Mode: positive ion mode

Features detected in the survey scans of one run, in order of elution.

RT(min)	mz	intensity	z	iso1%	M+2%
5.98	110.018	2.1e1	-	-	-
5.98	687.177	1.8e1	-	-	-
5.99	805.217	4.1e1	-	-	-
5.99	145.931	1.8e1	-	-	-
6.00	111.984	2.4e1	-	-	-
6.00	115.966	2.1e1	-	-	-
6.00	241.886	1.3e1	-	-	-
6.00	149.947	1.0e1	-	-	-
6.01	169.981	2.1e1	-	-	-
6.03	141.959	4.7e1	-	-	-
6.03	100.507	1.6e1	-	-	-
6.03	114.970	1.5e1	-	-	-
6.04	159.963	2.0e1	-	-	-
6.05	631.162	2.3e1	-	-	-
6.06	890.305	3.4e1	-	-	-
6.07	727.192	3.6e1	-	-	-
6.07	481.311	3.0e1	-	-	-
6.07	891.337	2.2e1	-	-	-
6.07	100.509	1.8e1	-	-	-
6.09	579.124	1.3e1	-	-	-
6.09	829.097	9.1e0	-	-	-
6.10	689.205	4.8e1	1	40	-
6.11	154.992	1.6e1	-	-	-
6.12	114.973	1.5e1	-	-	-
6.12	207.068	1.1e1	-	-	-
6.14	186.957	5.5e1	-	-	-
6.15	630.147	2.9e1	-	-	-
6.16	131.968	9.3e0	-	-	-
6.18	110.019	2.0e1	-	-	-
6.20	117.935	1.2e1	-	-	-
6.22	241.880	1.2e1	-	-	-
6.23	154.986	1.9e1	-	-	-
6.23	158.004	1.8e1	-	-	-
6.24	139.986	1.6e1	-	-	-
6.24	100.507	1.5e1	-	-	-
6.26	145.931	2.2e1	-	-	-
6.30	689.202	1.4e1	-	-	-
6.31	112.016	3.2e1	-	-	-
6.31	115.968	1.4e1	-	-	-
6.31	169.971	1.2e1	-	-	-
